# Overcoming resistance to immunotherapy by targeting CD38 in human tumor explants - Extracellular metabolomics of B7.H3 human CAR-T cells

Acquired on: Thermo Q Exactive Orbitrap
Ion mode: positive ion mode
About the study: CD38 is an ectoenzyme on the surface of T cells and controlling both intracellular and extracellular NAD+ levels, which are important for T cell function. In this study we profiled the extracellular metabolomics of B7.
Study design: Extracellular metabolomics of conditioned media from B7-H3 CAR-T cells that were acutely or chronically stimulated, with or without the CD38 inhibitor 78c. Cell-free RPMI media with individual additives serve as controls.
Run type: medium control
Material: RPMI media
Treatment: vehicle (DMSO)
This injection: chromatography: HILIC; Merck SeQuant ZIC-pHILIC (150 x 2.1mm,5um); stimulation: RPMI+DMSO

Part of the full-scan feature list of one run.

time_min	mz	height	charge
6.28	159.092	5.9e6	1
6.28	144.081	5.2e6	1
6.28	132.081	3.6e6	-
6.30	146.060	1.0e7	1
6.32	150.059	4.3e8	1
6.32	133.032	1.1e8	1
6.32	151.062	2.4e7	1
6.32	203.103	2.1e7	-
6.32	118.065	5.5e6	-
6.35	104.053	2.6e7	1
6.35	102.055	7.6e6	-
6.37	156.072	4.0e7	-
6.37	112.051	5.7e6	-
6.37	231.098	4.8e6	1
6.37	151.058	3.4e6	-
6.39	138.049	1.2e7	-
6.41	118.123	4.0e6	1
6.41	120.066	3.6e6	-
6.43	102.055	8.3e6	-
6.51	90.092	3.4e6	1
6.57	112.051	2.6e7	1
6.57	244.093	1.5e7	1
6.57	170.118	6.0e6	1
6.57	141.066	3.7e6	1
6.57	130.050	3.5e6	-
6.60	232.082	3.4e6	1
6.62	102.055	8.2e6	-
6.62	120.066	5.0e6	-
6.62	141.066	4.2e6	1
6.62	159.077	3.6e6	1
6.64	204.135	3.4e7	1
6.70	212.095	1.9e7	-
6.80	104.071	2.1e7	-
6.80	227.087	4.4e6	1
6.82	203.103	2.1e7	1
6.82	312.111	1.2e7	1
6.82	294.101	3.5e6	1
6.86	185.092	5.1e6	1
6.87	194.103	1.4e7	-
6.91	104.071	3.7e7	1
6.91	148.097	1.9e7	1
6.93	170.093	1.3e7	-
6.93	176.092	5.6e6	1
6.97	130.087	1.3e7	1
6.97	165.051	3.9e6	1
6.99	335.106	8.6e6	1
7.01	72.081	8.1e6	-
7.05	118.086	1.8e8	-
7.09	280.139	4.0e7	1
7.09	262.129	2.0e7	1
7.11	88.076	6.4e6	1
7.13	130.050	2.5e7	1
7.15	228.098	1.1e7	1
7.15	229.119	6.2e6	1
7.15	261.145	4.9e6	1
7.15	256.093	4.7e6	1
7.15	190.108	4.1e6	1
7.15	230.114	3.9e6	1
7.16	170.093	2.6e8	1
7.16	124.087	3.3e7	1
7.16	139.050	5.0e6	1
7.18	122.085	4.1e6	-
7.20	118.086	6.4e8	1
7.20	72.081	1.0e8	1
7.20	124.100	2.6e7	-
7.20	157.061	7.2e6	1
7.20	182.049	4.5e6	-
7.22	70.065	7.1e6	-
7.22	77.091	6.3e6	-
7.22	156.102	3.5e6	-
7.24	278.124	1.1e8	1
7.24	118.082	4.1e6	-
7.26	116.071	1.1e9	-
7.26	120.066	6.2e7	1
7.26	260.113	3.2e7	1
7.26	102.055	4.9e6	1
7.32	116.066	1.2e7	-
7.32	116.066	5.9e6	-
7.32	116.104	3.7e6	-
7.36	117.068	5.5e6	-
7.37	70.065	3.6e7	1
7.39	116.071	1.7e9	1
7.39	117.074	9.8e7	1
7.39	122.085	8.9e7	-
7.39	158.093	1.3e7	1
7.39	203.139	7.0e6	1
7.45	116.074	8.1e6	-
7.47	116.076	5.6e6	-
7.53	166.058	5.9e6	-
7.55	247.093	1.2e7	1
7.55	189.124	6.7e6	1
7.57	137.079	8.3e6	-
7.59	256.093	1.9e7	1
7.59	263.076	1.4e7	-
7.59	245.066	5.0e6	1
7.62	182.081	4.7e8	1
7.62	136.076	1.3e8	1
7.62	165.055	1.2e8	1
7.62	123.044	5.1e7	1
7.62	119.049	2.9e7	1
7.62	147.044	2.6e7	1
7.62	229.155	1.5e7	1
7.62	145.100	8.7e6	-
7.62	118.065	8.2e6	1
7.62	174.085	7.9e6	-
7.62	121.065	4.9e6	1
7.64	170.093	1.1e8	1
7.64	192.109	3.9e7	-
7.64	124.087	4.0e6	-
7.68	145.100	7.3e6	-
7.68	128.071	5.3e6	1
7.68	104.071	3.9e6	-
7.70	146.081	3.3e7	1
7.72	189.087	8.2e6	1
7.72	137.080	6.0e6	-
7.78	104.071	5.3e6	-
7.78	83.061	4.4e6	-
7.82	344.134	3.9e7	1
7.82	326.124	1.1e7	1
7.82	148.043	8.6e6	1
7.85	162.113	5.0e8	1
7.85	160.134	1.1e7	1
7.85	120.066	3.4e6	-
7.87	146.118	3.0e7	1
7.87	219.098	7.9e6	1
7.91	263.124	2.8e7	1
7.93	144.102	2.0e7	1
7.93	233.113	7.5e6	-
7.93	134.081	4.2e6	1
7.95	217.082	1.2e7	1
7.95	234.077	4.2e6	1
8.01	391.102	3.2e7	1
8.01	386.147	1.5e7	1
8.01	203.053	8.7e6	1
8.01	390.106	7.5e6	-
8.01	407.076	7.0e6	1
8.01	276.144	4.1e6	1
8.01	385.150	3.7e6	-
8.03	175.108	1.7e8	1
8.03	180.087	6.3e6	1
8.03	112.076	3.7e6	1
8.05	274.104	2.6e7	1
8.05	171.113	6.6e6	1
8.05	279.101	5.0e6	1
8.10	297.094	8.3e6	1
8.12	104.071	2.8e7	1
8.12	148.097	1.9e7	1
8.12	74.097	5.6e6	1
8.12	83.061	4.7e6	-
8.14	130.086	4.8e6	1
8.14	392.193	3.5e6	1
8.16	229.082	4.3e6	1
8.20	192.087	4.5e6	1
8.22	328.106	1.9e7	1
8.24	249.108	4.1e7	1
8.24	256.082	4.3e6	-
8.26	283.140	3.5e6	1
8.28	202.083	8.9e6	1
8.28	232.082	4.1e6	1
8.31	166.054	2.9e8	1
8.31	149.027	3.2e7	1
8.31	274.092	2.0e7	1
8.31	188.035	1.1e7	1
8.33	172.067	1.0e7	-
8.35	314.085	9.8e6	1
8.35	247.129	8.6e6	1
8.41	230.114	7.8e6	1
8.47	214.071	1.3e7	1
8.47	203.067	9.3e6	1
8.47	187.072	7.9e6	1
8.47	185.056	3.5e6	1
8.49	174.088	2.7e7	1
8.49	168.077	1.9e7	1
8.49	205.069	1.8e7	1
8.49	259.093	9.3e6	1
8.49	247.093	5.1e6	-
8.49	90.055	4.3e6	-
8.51	132.066	5.8e6	1
8.53	247.140	1.3e7	1
8.54	244.082	5.4e7	1
8.54	229.118	1.8e7	1
8.54	217.082	1.4e7	1
8.54	148.097	1.1e7	1
8.54	104.071	7.5e6	-
8.54	178.071	6.7e6	1
8.54	277.103	4.8e6	1
8.54	155.045	4.5e6	1
8.54	114.092	3.9e6	-
8.56	194.103	1.0e8	1
8.56	212.095	8.7e7	1
8.56	176.092	5.5e7	1
8.56	134.081	4.2e6	-
8.56	235.093	3.9e6	1
8.58	282.118	5.0e7	1
8.58	264.108	2.7e7	-
8.58	203.053	4.4e6	-
8.58	246.097	3.8e6	1
8.60	342.120	9.4e6	1
8.60	391.102	5.6e6	1
8.60	205.119	5.3e6	1
8.60	187.108	3.6e6	1
8.62	302.071	9.0e6	1
8.64	219.098	1.1e7	1
8.64	319.077	6.7e6	1
8.66	104.107	8.5e7	-
8.66	386.147	2.2e7	1
8.66	202.035	7.9e6	1
8.66	385.150	5.4e6	-
8.68	294.118	1.1e7	1
8.70	276.108	3.9e6	1
8.74	130.050	1.4e7	1
8.76	158.118	7.7e6	1
8.76	200.165	5.2e6	1
8.76	144.102	3.7e6	1
8.77	156.077	2.0e8	-
8.77	122.071	6.0e6	-
8.77	102.055	5.7e6	-
8.81	133.074	5.0e6	-
8.83	711.071	1.6e7	-
8.83	90.055	1.4e7	-
8.83	709.073	9.2e6	-
8.83	717.062	8.6e6	1
8.83	292.156	7.0e6	-
8.83	156.070	5.1e6	-
8.83	340.047	4.1e6	-
8.85	104.107	1.0e9	1
8.85	713.068	1.8e7	1
8.85	118.079	1.4e7	-
8.85	338.050	5.4e6	-
8.85	446.054	5.3e6	-
8.85	499.058	4.9e6	-
8.85	444.057	4.4e6	-
8.85	497.061	4.1e6	-
8.87	132.066	8.7e8	1
8.87	74.060	1.5e7	1
8.87	129.066	8.3e6	-
8.87	105.104	4.0e6	-
8.87	501.055	3.8e6	-
8.89	156.077	9.2e8	1
8.89	120.066	1.8e8	1
8.89	110.071	1.6e8	1
8.89	102.055	2.9e7	1
8.89	178.059	9.4e6	1
8.89	125.076	8.8e6	-
8.91	165.088	7.7e7	-
8.91	118.079	1.5e7	-
8.91	104.104	6.4e6	-
8.93	132.066	1.1e9	1
8.93	132.076	9.5e8	1
8.93	258.110	1.4e8	1
8.93	114.055	2.1e7	1
8.93	441.163	1.8e7	1
8.93	133.074	9.9e6	-
8.93	157.074	9.2e6	-
8.93	111.055	8.4e6	1
8.93	133.063	3.7e6	-
8.93	139.098	3.5e6	-
8.95	265.112	7.5e7	1
8.95	86.060	3.9e7	1
8.95	114.066	1.4e7	1
8.95	144.048	1.0e7	-
8.95	202.108	4.3e6	-
8.97	90.055	4.6e7	1
8.97	146.081	1.4e7	-
8.97	162.076	1.3e7	-
8.97	144.066	8.0e6	-
8.98	83.060	5.1e6	1
8.98	196.097	4.7e6	-
9.02	129.066	8.4e7	1
9.02	90.055	5.1e7	1
9.04	164.092	7.1e6	1
9.04	94.062	4.7e6	-
9.06	309.129	5.4e7	1
9.06	217.130	1.2e7	1
9.06	291.119	6.1e6	1
9.08	198.098	8.8e6	1
9.08	195.106	3.4e6	1
9.10	176.092	4.5e7	1
9.10	180.087	9.7e6	1
9.10	407.076	6.4e6	1
9.10	264.054	4.0e6	1
9.10	229.130	3.4e6	-
9.12	297.057	4.4e7	1
9.12	391.102	3.7e7	1
9.12	386.147	2.1e7	1
9.12	203.053	1.4e7	1
9.12	390.106	9.1e6	-
9.12	385.150	5.3e6	-
9.14	307.027	4.4e6	1
9.18	242.284	3.9e6	-
9.21	146.093	4.2e7	1
9.21	229.119	4.2e7	1
9.23	169.059	3.8e7	1
9.23	130.045	6.0e6	-
9.23	151.048	5.3e6	-
9.23	249.108	5.0e6	-
9.27	146.082	1.3e7	1
9.27	147.070	9.6e6	-
9.27	147.085	4.6e6	-
9.27	130.057	4.1e6	-
9.31	147.077	1.6e9	1
9.31	130.050	1.4e9	1
9.31	84.045	7.9e7	1
9.31	131.053	7.8e7	1
9.31	171.077	3.1e7	1
9.31	101.071	2.1e7	1
9.31	148.074	1.3e7	1
9.31	177.124	4.3e6	-
9.33	146.082	1.9e7	1
9.33	102.055	6.6e6	-
9.37	140.071	3.5e6	-
9.40	87.055	7.8e6	-
9.44	116.034	1.2e7	1
9.44	130.046	5.6e6	-
9.44	126.022	5.2e6	-
9.46	133.061	2.0e8	1
9.46	87.055	1.5e7	1
9.46	90.055	4.8e6	-
9.48	155.043	1.6e7	1
9.48	291.640	9.3e6	2
9.48	128.071	8.3e6	1
9.48	423.111	7.8e6	1
9.48	250.092	6.4e6	1
9.48	268.103	6.1e6	1
9.52	90.055	5.4e6	-
9.58	104.071	4.2e6	1
9.58	114.092	3.9e6	1
9.60	227.114	4.3e7	1
9.63	203.114	4.0e7	1
9.65	118.086	6.2e6	-
9.67	132.102	1.7e7	1
9.69	162.076	3.9e7	1
9.69	144.066	8.2e6	1
9.69	180.087	5.1e6	1
9.71	156.077	9.1e7	1
9.73	110.071	1.2e7	-
9.73	165.088	7.2e6	-
9.73	88.039	6.7e6	1
9.75	106.050	1.0e8	1
9.75	212.095	5.0e7	1
9.75	118.061	1.4e7	1
9.75	76.039	1.0e7	1
9.75	175.072	7.5e6	1
9.75	83.061	4.6e6	1
9.75	114.092	4.6e6	-
9.75	305.146	3.8e6	1
9.79	247.140	1.6e7	1
9.79	102.055	9.6e6	-
9.81	242.077	7.1e7	1
9.83	291.119	5.9e6	1
9.83	164.074	5.5e6	1
9.86	148.061	3.6e8	1
9.86	184.074	2.4e7	1
9.86	149.064	1.9e7	1
9.86	84.045	1.7e7	1
9.86	154.075	1.6e7	-
9.86	102.055	1.5e7	1
9.86	116.071	4.8e6	-
9.86	136.064	4.0e6	-
9.92	176.103	9.5e7	1
9.92	159.077	8.1e7	1
9.92	198.085	9.3e6	1
9.92	113.071	5.8e6	1
9.98	114.092	4.3e6	-
10.06	134.045	6.5e7	1
10.06	88.039	9.7e6	1
10.06	220.082	9.7e6	1
10.06	199.044	8.1e6	1
10.06	116.034	4.9e6	-
10.08	139.055	3.5e6	-
10.15	277.151	3.4e7	1
10.23	310.113	7.7e6	1
10.25	120.066	8.0e6	1
10.31	166.071	2.7e8	1
10.31	276.119	3.0e7	1
10.37	205.082	4.1e6	1
10.40	176.067	4.5e6	1
10.42	128.071	4.7e6	-
10.48	171.113	4.3e6	-
10.56	156.077	2.0e7	-
10.56	263.013	1.7e7	1
10.56	132.066	4.9e6	-
10.56	309.129	4.8e6	1
10.60	241.031	3.3e8	1
10.61	337.172	1.1e7	1
10.61	249.045	6.3e6	-
10.65	230.066	1.1e7	1
10.69	260.077	4.4e6	1
10.73	314.108	4.6e6	1
10.77	416.861	7.3e6	1
10.77	218.125	3.5e6	1
10.81	128.034	1.1e7	1
10.94	247.140	3.8e6	1
10.96	212.095	3.1e7	1
10.96	128.071	4.6e6	-
11.08	319.161	1.3e7	1
11.08	441.146	9.8e6	1
11.10	337.172	7.2e8	1
11.10	335.156	5.1e6	1
11.17	146.081	4.9e6	-
